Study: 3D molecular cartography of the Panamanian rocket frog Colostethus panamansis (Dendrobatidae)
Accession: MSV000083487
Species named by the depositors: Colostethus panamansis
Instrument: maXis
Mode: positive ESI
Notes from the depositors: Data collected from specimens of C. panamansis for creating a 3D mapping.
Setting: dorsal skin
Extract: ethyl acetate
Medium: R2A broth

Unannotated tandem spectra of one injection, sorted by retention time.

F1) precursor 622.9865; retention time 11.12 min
540.006 100%
477.987 35%
558.016 25%
475.990 20%
393.969 20%
455.988 16%
415.971 12%
413.983 12%
351.960 11%
331.954 10%

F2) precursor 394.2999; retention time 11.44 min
392.311 100%
236.159 31%
149.020 28%
109.103 20%
197.158 18%
101.063 16%
234.106 15%
145.094 14%
209.078 14%
235.048 14%

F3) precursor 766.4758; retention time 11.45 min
291.232 100%
133.086 71%
247.204 69%
177.114 45%
165.090 26%
750.508 22%
147.077 22%
749.497 22%
292.236 21%
248.208 15%

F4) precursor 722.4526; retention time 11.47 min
291.232 100%
247.204 89%
133.086 71%
177.112 40%
705.477 28%
292.232 20%
165.091 16%
706.482 14%
147.081 13%
209.122 12%

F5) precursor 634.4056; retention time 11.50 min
247.202 100%
291.231 87%
133.087 43%
165.091 36%
617.423 29%
292.233 21%
147.080 21%
491.284 20%
177.112 19%
121.064 17%

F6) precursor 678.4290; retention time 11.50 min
291.230 100%
247.206 91%
133.084 68%
177.112 34%
147.084 29%
165.088 26%
292.235 23%
193.124 18%
273.221 16%
335.263 15%

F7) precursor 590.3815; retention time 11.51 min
247.206 100%
310.311 95%
587.548 66%
291.236 48%
248.211 41%
588.555 40%
165.093 32%
133.085 32%
573.399 26%
147.079 26%

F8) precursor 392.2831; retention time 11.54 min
390.292 100%
123.044 28%
119.090 27%
127.123 24%
275.158 23%
303.178 23%
235.081 22%
323.324 22%
168.054 21%
357.278 19%

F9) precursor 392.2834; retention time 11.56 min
390.295 100%
188.038 33%
233.148 32%
147.118 31%
250.178 30%
275.101 30%
103.125 28%
171.013 28%
221.083 28%
277.138 26%

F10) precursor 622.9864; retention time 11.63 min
540.004 100%
558.015 33%
477.990 33%
393.970 22%
455.988 20%
331.953 16%
541.007 15%
415.972 13%
475.986 10%
413.975 10%

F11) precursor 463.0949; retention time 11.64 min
225.042 100%
299.061 93%
223.062 52%
300.061 30%
226.045 22%
281.052 20%
227.025 13%
224.061 10%
285.006 10%
355.071 9%

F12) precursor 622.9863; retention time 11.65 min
540.006 100%
477.985 37%
558.017 36%
475.998 24%
393.970 23%
455.988 17%
541.005 17%
413.972 15%
415.972 10%
331.954 9%

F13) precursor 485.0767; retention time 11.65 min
301.059 100%
227.038 62%
225.060 45%
225.044 40%
300.068 30%
223.065 27%
224.062 26%
226.041 20%
302.060 18%
281.050 17%

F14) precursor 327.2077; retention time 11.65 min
325.213 100%
123.045 17%
121.061 13%
199.111 12%
208.186 10%
171.079 9%
182.157 8%
187.112 8%
161.067 7%
205.119 7%

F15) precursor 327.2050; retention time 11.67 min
325.213 100%
97.104 8%
227.088 6%
109.101 6%
137.060 5%
187.107 5%
111.082 5%
189.120 5%
159.046 5%
187.217 5%

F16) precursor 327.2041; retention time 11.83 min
280.156 100%
325.210 90%
167.058 52%
203.179 44%
284.142 41%
214.059 36%
213.065 35%
251.175 35%
269.232 34%
206.114 31%

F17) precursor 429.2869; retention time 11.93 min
427.291 100%
137.071 98%
382.228 89%
298.165 83%
168.111 52%
229.057 48%
237.099 47%
112.078 43%
391.299 43%
173.013 41%

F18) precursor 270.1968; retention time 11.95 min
225.159 100%
168.100 65%
207.148 41%
226.142 26%
140.107 20%
167.119 18%
179.118 16%
210.105 16%
197.137 16%
98.059 15%

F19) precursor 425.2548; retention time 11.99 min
423.273 100%
149.023 31%
298.160 31%
202.166 29%
171.007 29%
406.032 29%
156.134 28%
237.107 28%
171.139 27%
184.168 25%

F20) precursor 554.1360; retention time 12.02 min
355.068 100%
223.062 90%
299.061 90%
225.043 75%
285.010 54%
356.071 30%
300.062 26%
357.069 21%
303.020 19%
224.066 17%

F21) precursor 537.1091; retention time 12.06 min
282.278 100%
283.281 19%
281.295 15%
299.309 10%
285.011 8%
355.070 7%
300.310 6%
225.041 4%
223.063 4%
310.313 4%

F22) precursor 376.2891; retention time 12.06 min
123.080 100%
97.977 64%
356.308 61%
319.200 58%
181.086 57%
202.162 56%
360.042 53%
254.248 52%
374.321 51%
203.110 44%

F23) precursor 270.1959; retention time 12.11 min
225.160 100%
168.102 30%
207.147 30%
226.162 23%
140.108 16%
167.116 15%
224.132 8%
126.088 8%
98.064 6%
156.088 6%

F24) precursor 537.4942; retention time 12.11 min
282.278 100%
283.280 17%
281.295 11%
299.304 9%

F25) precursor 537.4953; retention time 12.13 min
282.279 100%
283.282 24%
281.295 13%
299.304 10%

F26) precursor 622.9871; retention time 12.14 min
540.008 100%
558.016 33%
477.993 32%
475.992 29%
541.015 20%
413.980 19%
455.988 19%
393.969 17%
331.952 12%
287.943 8%

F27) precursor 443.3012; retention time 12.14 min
374.311 100%
376.314 93%
441.324 88%
213.129 71%
441.200 69%
335.150 66%
379.265 65%
184.178 64%
251.118 63%
239.118 58%

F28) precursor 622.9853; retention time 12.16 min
540.005 100%
477.989 31%
393.970 30%
475.992 29%
558.017 22%
455.991 21%
331.955 15%
413.980 14%
415.975 12%
332.939 10%

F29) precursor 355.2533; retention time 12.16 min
109.101 100%
95.087 98%
281.167 82%
259.253 76%
164.083 74%
237.109 74%
131.010 71%
196.166 71%
145.104 69%
241.149 69%

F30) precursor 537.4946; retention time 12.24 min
282.278 100%
283.280 18%
299.305 14%
281.293 12%

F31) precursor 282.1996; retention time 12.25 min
134.096 100%
211.131 25%
149.022 22%
210.131 21%
134.063 17%
136.103 13%
212.143 12%
124.087 12%
106.064 12%
280.288 11%

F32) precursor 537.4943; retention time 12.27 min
282.278 100%
283.282 24%
299.305 15%
281.294 14%
310.307 5%

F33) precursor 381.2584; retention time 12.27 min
336.227 100%
291.168 65%
234.110 40%
379.206 33%
279.169 29%
236.130 22%
263.138 21%
337.236 21%
126.092 20%
322.211 19%

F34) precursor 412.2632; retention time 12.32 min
376.319 100%
377.322 12%
378.323 5%

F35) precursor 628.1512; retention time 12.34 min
355.070 100%
299.060 55%
225.044 51%
223.059 45%
356.072 33%
285.004 28%
559.515 25%
625.293 22%
301.060 20%
371.100 18%

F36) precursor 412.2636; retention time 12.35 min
376.318 100%
377.323 17%

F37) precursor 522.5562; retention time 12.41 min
270.317 100%
520.367 88%
347.293 85%
193.095 83%
198.016 78%
148.123 76%
381.200 65%
161.129 64%
300.065 62%
187.056 60%

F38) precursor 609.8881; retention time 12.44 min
355.069 100%
233.175 51%
117.088 38%
175.132 37%
607.270 27%
223.062 27%
203.128 23%
341.154 21%
299.301 21%
373.074 21%

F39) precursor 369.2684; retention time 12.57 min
174.092 100%
323.163 75%
367.213 73%
237.115 72%
179.101 66%
129.073 63%
153.173 56%
309.108 49%
111.083 49%
113.095 46%

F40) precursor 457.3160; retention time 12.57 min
218.045 100%
211.133 21%
101.074 21%
251.099 20%
195.100 18%
348.253 17%
164.079 17%
454.361 17%
269.128 16%
411.264 16%

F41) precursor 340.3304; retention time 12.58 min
279.163 100%
134.096 88%
237.069 85%
276.991 75%
294.183 75%
140.973 74%
338.283 74%
293.102 73%
135.065 72%
135.117 70%

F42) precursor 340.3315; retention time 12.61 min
338.353 100%
228.234 64%
116.111 60%
248.168 59%
229.131 56%
294.102 56%
153.128 54%
199.126 52%
112.076 49%
280.266 49%

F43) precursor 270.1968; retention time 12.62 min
225.157 100%
168.102 34%
207.147 31%
167.118 29%
226.144 15%
140.107 14%
126.091 8%
169.103 7%
124.114 7%
230.135 6%

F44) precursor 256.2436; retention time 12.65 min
212.126 100%
210.110 59%
102.093 43%
154.087 40%
186.114 35%
111.043 30%
200.204 30%
96.075 27%
107.088 26%
184.096 21%

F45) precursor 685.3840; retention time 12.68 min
478.256 100%
609.390 38%
411.197 38%
682.278 34%
163.073 32%
361.021 31%
360.165 31%
297.127 31%
361.233 30%
404.345 30%

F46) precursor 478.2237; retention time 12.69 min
370.230 100%
152.995 32%
256.258 20%
371.234 14%
123.046 14%
475.385 12%
432.199 11%
326.238 10%
240.096 9%
337.127 9%

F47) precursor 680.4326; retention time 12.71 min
495.263 100%
607.385 91%
551.323 85%
663.449 42%
552.328 29%
439.205 26%
664.456 25%
496.260 25%
608.393 21%
553.332 15%

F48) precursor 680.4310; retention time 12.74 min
495.267 100%
551.329 78%
607.387 59%
663.455 43%
552.330 29%
496.270 28%
608.394 28%
439.201 24%
664.456 18%
678.422 8%

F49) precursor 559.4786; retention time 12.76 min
301.054 100%
123.040 85%
277.136 66%
311.144 58%
431.363 58%
499.474 56%
302.242 55%
333.238 51%
231.126 49%
267.125 49%

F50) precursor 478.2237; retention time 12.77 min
370.232 100%
152.995 42%
371.234 21%
432.201 12%
419.247 11%
277.140 10%
275.158 9%
227.172 9%
277.171 9%
300.227 9%

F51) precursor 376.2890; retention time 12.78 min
374.300 100%
318.178 88%
137.060 86%
162.105 81%
361.150 80%
264.185 77%
164.055 73%
271.158 66%
374.231 64%
113.067 63%

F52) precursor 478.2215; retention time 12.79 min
370.233 100%
152.991 23%
371.234 16%
433.213 15%
228.234 14%
300.220 13%
348.241 9%
355.039 8%
234.012 8%
266.043 8%

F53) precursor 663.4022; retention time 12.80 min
495.264 100%
551.328 56%
607.389 32%
439.206 22%
608.400 21%
496.268 17%
169.052 10%
440.207 10%
123.116 10%
265.105 10%

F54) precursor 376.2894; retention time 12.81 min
235.095 100%
97.064 91%
148.121 84%
109.062 82%
188.131 80%
175.125 79%
315.191 77%
301.150 75%
193.073 72%
196.088 69%

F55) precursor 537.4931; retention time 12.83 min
282.278 100%
299.304 22%
283.280 18%
281.291 18%
310.310 13%
370.229 11%
478.252 10%
254.249 7%
285.049 6%
165.084 4%

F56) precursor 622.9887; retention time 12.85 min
540.008 100%
477.991 49%
558.011 36%
455.992 26%
393.972 19%
413.974 18%
541.007 15%
457.980 13%
475.996 13%
331.954 12%

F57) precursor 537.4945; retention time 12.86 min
282.279 100%
281.297 16%
299.303 12%
283.282 12%
478.257 11%
370.234 6%
479.263 6%
461.270 5%
282.316 4%

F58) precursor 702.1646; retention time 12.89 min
355.071 100%
299.062 67%
359.031 52%
223.064 40%
356.072 34%
285.011 26%
429.090 25%
371.100 25%
225.042 21%
357.068 19%

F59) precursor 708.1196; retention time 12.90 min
357.068 100%
373.098 60%
356.069 49%
355.072 47%
431.085 44%
374.103 38%
301.064 37%
223.061 34%
361.026 33%
299.071 33%

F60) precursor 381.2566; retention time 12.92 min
336.227 100%
291.167 95%
234.112 39%
337.232 33%
126.089 33%
236.125 29%
263.138 27%
178.115 23%
279.170 22%
264.170 22%
